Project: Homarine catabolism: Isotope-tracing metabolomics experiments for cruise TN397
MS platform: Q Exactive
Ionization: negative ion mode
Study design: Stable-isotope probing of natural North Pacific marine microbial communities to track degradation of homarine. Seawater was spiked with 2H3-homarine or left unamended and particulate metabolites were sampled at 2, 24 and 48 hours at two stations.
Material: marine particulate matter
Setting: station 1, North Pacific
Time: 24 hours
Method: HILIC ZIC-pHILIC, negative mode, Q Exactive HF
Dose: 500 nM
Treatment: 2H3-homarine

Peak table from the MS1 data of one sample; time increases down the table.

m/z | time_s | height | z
61.0087 | 1488 | 1.4e5 | -
92.0323 | 1488 | 1.1e5 | -
123.0382 | 1488 | 8.5e4 | -
132.0292 | 1488 | 5.7e4 | -
112.0222 | 1488 | 5.5e4 | -
185.0462 | 1488 | 4.8e4 | -
191.0568 | 1489 | 1.3e5 | -
188.9539 | 1489 | 5.7e4 | -
172.0508 | 1489 | 5.1e4 | -
218.0679 | 1489 | 4.6e4 | -
77.0133 | 1489 | 3.9e4 | -
123.0189 | 1490 | 3.6e5 | -
145.0510 | 1490 | 3.5e5 | -
139.0503 | 1490 | 3.0e5 | -
176.0458 | 1490 | 1.4e5 | -
117.0181 | 1490 | 1.2e5 | -
102.0549 | 1490 | 1.0e5 | -
157.0610 | 1490 | 6.2e4 | -
165.0774 | 1490 | 5.6e4 | -
171.0404 | 1490 | 5.3e4 | -
176.0571 | 1490 | 4.7e4 | -
117.0447 | 1490 | 4.3e4 | -
199.0620 | 1490 | 3.8e4 | -
84.0079 | 1491 | 3.5e5 | -
130.0400 | 1491 | 2.4e5 | -
135.0302 | 1491 | 1.6e5 | -
137.0458 | 1491 | 1.4e5 | -
69.0163 | 1491 | 1.3e5 | -
192.9718 | 1491 | 6.0e4 | -
189.0412 | 1491 | 5.8e4 | -
124.0029 | 1491 | 5.5e4 | -
121.0032 | 1491 | 4.9e4 | -
207.0521 | 1491 | 4.8e4 | -
139.0615 | 1491 | 3.9e4 | -
61.9981 | 1492 | 9.6e4 | -
221.0678 | 1492 | 5.2e4 | -
196.0722 | 1492 | 4.1e4 | -
85.0031 | 1493 | 4.0e5 | -
123.0553 | 1493 | 3.2e5 | -
94.9919 | 1493 | 2.9e5 | -
